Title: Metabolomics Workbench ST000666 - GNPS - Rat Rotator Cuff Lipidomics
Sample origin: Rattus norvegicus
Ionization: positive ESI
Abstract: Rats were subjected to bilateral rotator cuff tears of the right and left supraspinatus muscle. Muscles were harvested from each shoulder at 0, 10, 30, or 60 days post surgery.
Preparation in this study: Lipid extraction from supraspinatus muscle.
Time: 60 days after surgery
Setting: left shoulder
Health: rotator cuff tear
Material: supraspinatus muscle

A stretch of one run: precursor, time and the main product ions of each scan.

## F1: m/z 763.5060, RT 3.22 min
strong (>30%): 711.2803 445.0197 427.0127
medium (5-30%): 577.2712 711.4871 503.2307 268.9991 342.9179 637.2944 217.0187 367.2783 250.9954 360.9243 651.5327 637.4462 763.5080 637.4047 146.8711
weak (<5%): 651.1238 463.0255 327.2276 325.0309 727.5313 309.2130 443.2731 496.4018 239.0038 442.9978 327.2119 324.9061 383.2693 517.2470 487.2393 482.2284 459.0435 711.2175

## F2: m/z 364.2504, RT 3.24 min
strong (>30%): 341.2359 323.2245 329.2946
medium (5-30%): 347.3062 149.0235 255.2578 253.2494 327.2895
weak (<5%): 150.0251 359.2440 306.0107 273.2681 347.3220 322.9989 152.0535 340.1826 328.2769 328.2959 271.2542 355.2563 71.0883 102.0909 197.0879 329.3148 170.1270 329.3235 323.2005 57.0755 281.1632 254.2551 225.1144 327.3108 322.2117 322.2313 297.0064

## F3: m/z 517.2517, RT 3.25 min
strong (>30%): 341.2354 517.2535 323.2254
medium (5-30%): 329.2961 347.3098 269.0031 250.9939 359.2479 232.9809 364.2507 355.2507 383.2881 329.2528 381.2696 364.3011
weak (<5%): 499.3499 146.8739 364.3262 255.2626 364.2265 148.8885 364.2773 364.2054 254.2566 364.3492 457.1706 327.2937 373.2617 364.0625 323.2523 475.1829 459.4097 184.0711 263.1565 346.7181 195.0347

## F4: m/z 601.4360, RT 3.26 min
strong (>30%): 601.4346 517.2512
medium (5-30%): 341.2365 413.3192 525.3693 269.0042 59.0628 541.2402 543.3801 481.2094 517.3799 323.2236 250.9979 457.0152 541.2752 217.0174 329.2939
weak (<5%): 517.3402 347.3058 195.0374 517.2935 287.0155 577.3103 336.2925 515.6254 415.1575 274.8975 499.2339 467.1894 499.2038 499.1560 467.2132 146.8728 517.2025 517.3196 541.1462

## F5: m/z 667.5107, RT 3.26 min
strong (>30%): 601.4330 667.5142 517.2575
medium (5-30%): 413.3191 541.2346 341.2361 543.3844 481.2106 601.3175 309.2109 525.3750 601.1833
weak (<5%): 336.2910 607.0722 323.2255 525.3538 327.2170 517.1480 269.0046 517.3902 601.5314 195.0355 327.2317 184.0729 217.0161 499.2646 383.2779 541.2663 524.9852 364.2835 383.2320 601.4863 499.2289 607.5097 601.3493 581.2537

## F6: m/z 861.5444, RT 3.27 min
strong (>30%): 861.5414 667.5162 601.4426
medium (5-30%): 667.4977 517.2491 184.0743 667.4052 327.2211 541.2272 843.5335 413.3198 843.4857 577.2761 667.4375 667.1634 543.3837 577.2947
weak (<5%): 667.2508 667.3494 341.2421 577.1724 521.2412 607.1534 601.1773 185.0759 607.1985 667.4638 667.1425 524.9814 601.5184 650.1234 525.3801 467.2005 323.2227 667.5795 658.5342

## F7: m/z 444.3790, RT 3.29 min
strong (>30%): 444.3790 59.0632
medium (5-30%): 328.2225
weak (<5%): 325.3087 184.0732 327.2180 311.2921 310.2154 315.1774 324.2273 427.3040 341.2420 346.2343 342.2417 309.2116 384.2496 427.3784 409.3726

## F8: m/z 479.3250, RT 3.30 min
strong (>30%): 444.3790
medium (5-30%): 479.3221 444.2675 59.0634 328.2265 461.3827
weak (<5%): 444.3356 327.2240 342.2379 311.2956 184.0737 325.3111 427.3059 310.2132 444.2028 384.2467 315.1847 195.0358 419.2869 370.2750 462.3679 443.3703 341.2992 309.2131 426.3409

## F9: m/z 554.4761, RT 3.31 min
strong (>30%): 554.4750
medium (5-30%): 311.2930 199.1309 444.3777 479.3958 479.3243 184.0729 371.0977 536.3939
weak (<5%): 355.0676 185.0744 461.3790 443.3665 223.0649 186.0772 285.0083 444.2690 299.0625 479.3661 415.3787 59.0634 479.4364 479.2885 297.0860 225.0438 444.3460 537.4441 479.1962 479.2536 552.6765 314.9837 478.9948 479.2303 453.1904

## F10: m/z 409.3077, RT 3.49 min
strong (>30%): 409.3095
medium (5-30%): 151.0748 391.3594 195.0357 191.1063 203.1064 392.3456
weak (<5%): 351.2035 217.0184 217.1202 215.1373 391.3034 189.0919 59.0626 366.9692 205.1220 307.9779 373.3564 149.0226 184.0712 349.2461 308.1953 165.0904 149.1287 259.1590 285.1798 231.1383 163.1486 203.1772 177.0887 271.2406 245.1469 232.9693 95.0919 350.9873 348.9851

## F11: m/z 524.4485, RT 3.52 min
strong (>30%): 524.4496 463.3771 507.4270 184.0727 445.3687
medium (5-30%): 403.3493 427.3506 506.3609 417.3830 463.2888 177.0927 463.2701
weak (<5%): 283.1743 313.3138 463.2455 463.2209 399.3561 446.3661 463.3298 341.3090 177.1135 463.1945 399.3731 104.1100 403.3746 522.7166 506.3920 195.0344 366.3047 445.3338 60.0824 464.2926 258.1068 385.3466 249.1898 173.0937

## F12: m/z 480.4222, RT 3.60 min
strong (>30%): 463.3987 480.4272
medium (5-30%): 239.1486 286.3113 299.0587 223.0622
weak (<5%): 357.3334 371.1016 313.3076 297.0886 339.2920 89.0607 177.1130 59.0623 195.0364 195.1248 439.3146 375.3514 463.1403 225.0395 445.3301 421.0412 419.3660 397.1896 397.2570 221.1379 313.3310 184.0731 462.3826 462.4433 461.9399 256.1450 225.2599 359.0277 342.3110 174.1268

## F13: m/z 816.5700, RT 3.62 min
strong (>30%): 816.5713
medium (5-30%): 798.5602 184.0728
weak (<5%): 813.9913 657.5037 463.3970 780.5278 675.5116 480.4209

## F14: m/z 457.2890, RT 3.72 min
strong (>30%): 401.2234 457.2854 345.1620
medium (5-30%): 396.9886 289.0981 341.2364 314.9856 59.0632 323.2291
weak (<5%): 332.9973 397.2837 289.1227 374.9529 311.0184 269.0006 195.0352 399.2557 414.9668 355.2487 440.3383 397.2579 217.0174

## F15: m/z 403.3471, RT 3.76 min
strong (>30%): 401.3412
medium (5-30%): 403.3473 383.3306
weak (<5%): 365.3189 175.1111 385.3360 215.1393

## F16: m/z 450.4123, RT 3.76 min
strong (>30%): 401.3396 403.3477
medium (5-30%): 347.3146 383.3318 433.3923 151.0949
weak (<5%): 365.3221 59.0631 403.2856 385.3394 184.0751 367.3204 450.4131 283.2446 368.3327 403.1992 89.0620 433.3603 403.2487 327.3021 195.0353 256.1698

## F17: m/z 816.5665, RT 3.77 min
strong (>30%): 816.5716
medium (5-30%): 184.0721 798.5571
weak (<5%): 401.3404 403.3463 347.3145 716.4852 676.4576 780.5390 185.0750

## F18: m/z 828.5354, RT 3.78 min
strong (>30%): 828.5376
medium (5-30%): 816.5703 184.0723
weak (<5%): 810.5240 798.5575 825.9209

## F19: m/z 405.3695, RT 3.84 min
strong (>30%): 336.3255 319.2997 405.3742
medium (5-30%): 301.2897 195.0320
weak (<5%): 175.1481 266.2503 336.2491 295.0370 240.2323 249.2158 217.1933 211.0320 275.2745 182.1527 254.2514 189.1625 221.2237 191.1821 205.1898 184.0710 233.2199 333.1922 207.1703 224.1988 252.2327 219.2113 235.2059 177.1612 237.2317 161.1311 263.2434 193.1550 301.2618 277.2869

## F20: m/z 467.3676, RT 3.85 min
strong (>30%): 405.3739 336.3261 319.2990
medium (5-30%): 405.4183 301.2906 405.3065 405.2473 195.0358
weak (<5%): 184.0741 405.2781 467.3689 405.3365 237.2319 235.2000 155.0757 211.0306 405.4428 389.3708 351.1945 421.3821 231.2111 404.1451 366.9689 59.0635 333.1935 318.9506 294.2174 262.9883 233.0067 421.3676

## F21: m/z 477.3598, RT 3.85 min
strong (>30%): 405.3725 336.3232 405.4161 319.3001
medium (5-30%): 467.3470 445.3759 195.0376 336.3451 301.2820 421.3646 405.3030 467.3102 460.2876 467.3674 449.3496 379.3655 139.0729 405.4463 467.3927 254.1549 435.2896
weak (<5%): 467.2683 467.2970 417.1839 405.2560 59.0611 405.3335 280.1707 417.1479 417.3466 57.0721

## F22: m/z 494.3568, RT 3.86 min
strong (>30%): 405.3689 477.3899 336.3256 477.3217 405.4199 477.4092 319.3026
medium (5-30%): 476.3498 467.3040 195.0335 340.3499 477.2755 322.3447 59.0627 467.3782 477.2985 301.2943 405.4072 467.4254 247.1073 417.1536 154.0608 184.0707 467.3415 445.3637 434.0324 336.1857
weak (<5%): 237.1146 201.1222 467.2515 392.2892 310.1794 57.0721

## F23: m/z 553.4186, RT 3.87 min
strong (>30%): 553.4180
medium (5-30%): 494.3549 59.0627 421.3693 512.3188 512.3920 495.3579 467.3809 495.3904 449.3634 477.3108 379.3585 405.3733 477.3686 405.4211 494.3169 512.3534 512.4235 184.0704 389.3441
weak (<5%): 512.2260 433.0062 467.3431 363.3210 193.0753 319.3024 335.3253 494.4478 476.3344 409.0016 394.2067 217.0138 327.2198 421.3539 322.3484 477.3401

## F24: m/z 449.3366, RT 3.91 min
strong (>30%): 449.3365 59.0633
medium (5-30%): 255.0008 431.0208 388.9718 195.0345
weak (<5%): 346.9278 330.9296 262.8325 184.0724 407.0004 290.9871 432.3211 431.3898 272.9719 254.9769 244.8220 372.9781 260.8170 390.9775 388.9357 366.2112

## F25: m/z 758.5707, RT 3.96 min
strong (>30%): 758.5626 756.5136
medium (5-30%): 184.0728 740.5201
weak (<5%): 185.0748

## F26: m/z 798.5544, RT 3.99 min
strong (>30%): 798.5510 780.5510
medium (5-30%): 184.0728 439.3422
weak (<5%): 639.4924 351.3243 333.3158 657.5095 315.3038 361.3103 395.3502 762.4943 185.0758 379.3225 421.3300 335.3288 796.0267

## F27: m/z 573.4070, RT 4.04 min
strong (>30%): 573.4089
medium (5-30%): 484.3928 59.0632 195.0345 429.0493 484.1138
weak (<5%): 484.3541 484.4376 469.0823 467.3263 531.3275 341.2377 484.3169 415.2817 467.3606 408.9746 531.2783 513.2172 253.1891 484.2525 484.2880 484.4566 467.4157 530.8979 512.9584 497.2505 217.0182 449.3288 424.2813 414.2533 401.1435 377.2311 344.9479 333.3185 528.3286 515.3269

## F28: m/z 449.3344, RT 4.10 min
strong (>30%): 59.0633 449.3306
medium (5-30%): 255.0008
weak (<5%): 195.0368 372.9772 366.2308 431.0208 262.8337 184.0712 286.8712 346.9262 406.9870 290.9889 391.1855 388.9038 362.9825 170.9084 431.3949 273.0117 188.9141 388.9723 244.8189

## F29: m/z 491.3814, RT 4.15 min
strong (>30%): 479.3723 419.3531 491.3817
medium (5-30%): 461.3647 59.0638 391.3241 321.2450 307.2274 154.1230 171.1489
weak (<5%): 279.1965 435.2200 153.0532 335.2591 293.2089 233.1532 265.1809 247.1725 349.2695 379.1640 261.1918 251.1598 462.3646 223.1309 151.0730 267.0452 430.9893 191.1056 177.0901 219.1373 323.1069 431.1865 165.0887 205.1241 363.2935 195.0346

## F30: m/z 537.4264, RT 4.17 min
strong (>30%): 537.4269 59.0634
medium (5-30%): 479.3714 491.3819 491.2976 491.4481 419.3531
weak (<5%): 195.0348 461.3590 379.1666 323.1057 491.2374 476.9541 267.0432 449.0174 279.2041 491.5096 349.2736 449.1795 239.0028 435.2214 195.0439 171.1508 321.2335 388.9410 372.9426 491.4133 165.0903 390.9479 477.3723 477.1412 460.1331 282.0536 431.2488 390.9786 375.2856

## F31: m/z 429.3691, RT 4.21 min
strong (>30%): 371.0534 195.0353 401.3414
medium (5-30%): 429.3719 59.0629 329.0070 401.1935 383.3311 310.9958 165.0911 268.9513
weak (<5%): 353.0408 184.0757 235.0675 371.3172 401.2578 411.3671 352.1897 219.1321 192.8969 401.2240 116.9670 237.0865 341.0950 295.0089 184.8570 340.9988 259.1860 191.1004

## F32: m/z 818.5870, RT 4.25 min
strong (>30%): 818.5892
medium (5-30%): 800.5782 184.0730
weak (<5%): 759.4541 635.4619 816.0060 406.3680

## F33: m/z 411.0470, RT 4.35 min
strong (>30%): 217.0177
medium (5-30%): 411.0464 377.2724
weak (<5%): 395.2828

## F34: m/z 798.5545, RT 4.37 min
strong (>30%): 798.5518 756.5521 774.5598 780.5493
medium (5-30%): 184.0723
weak (<5%): 657.5054 639.4955 615.4910 739.4781 762.5149 407.2430 341.3048 737.4646 533.4140 604.0309

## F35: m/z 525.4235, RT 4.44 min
strong (>30%): 519.4156 312.3285 443.3517 461.3627 59.0633
medium (5-30%): 525.4291 519.4923 182.1543 519.3781 361.3205 519.3121 425.3338 459.2760 199.1810 519.1588 502.4627 443.3781 443.4027 195.0363
weak (<5%): 459.3015 519.2874 245.1576 217.1226 179.0710 312.1905 361.3457 195.0648 519.2263 519.3356 392.2209 360.3319 269.0036 507.3525 484.3429 461.4277 425.3557

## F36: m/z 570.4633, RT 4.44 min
strong (>30%): 570.4595 519.4160 443.3564 312.3280 525.4142 525.4865
medium (5-30%): 525.4433 525.3680 232.9824 361.3247 371.2300 461.3607 519.3964 519.3597 184.0734 525.2834 519.4771 443.3427 182.1540 525.3058 519.3357 519.4609 269.0047 314.3113 312.3637 519.5044 519.2794 177.1121 484.3468 519.4412 394.3056
weak (<5%): 312.3002 553.4212 528.2457 525.2510 519.3131

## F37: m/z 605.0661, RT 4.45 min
strong (>30%): 217.0172 411.0421 570.3160
medium (5-30%): 525.4244 570.4567 519.4177 587.0456 605.0631 312.3252 269.0034 443.3501 519.4816
weak (<5%): 461.3594 429.0491 570.2769 371.2195 525.2858 371.2376 331.2272 570.5165 227.1980 393.0343 552.2902 525.3781 519.1813 570.3568 570.1729 250.9907 508.2933 570.3987 525.3109 570.4285 395.1050 429.0334 232.9859 570.3800

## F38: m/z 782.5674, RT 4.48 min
strong (>30%): 338.3416 782.5654
medium (5-30%): 675.6769 321.3154 184.0727 303.3041
weak (<5%): 764.5187 268.2643 641.5053 282.2798 149.1320 337.2785 212.2009 226.2173 240.2337 254.2460 198.1849 205.1942

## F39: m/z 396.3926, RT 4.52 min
strong (>30%): 59.0633
medium (5-30%): 321.3152 396.3966 337.2740 149.0233
weak (<5%): 338.3400 279.0924 303.3075 201.0479 337.2181 202.0466 337.3339 295.0379 220.0560

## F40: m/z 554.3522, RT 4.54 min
strong (>30%): 217.0176
medium (5-30%): 457.3235 435.3498 554.3521 360.3268
weak (<5%): 396.9871 457.0149 457.2865 355.0697 457.2293 321.3194 457.3676 396.3906 394.2908 314.9939 399.2710 396.3518 332.9958 351.2515 478.3768 435.2713 478.3483 456.9902 371.1114 435.3735 536.3607
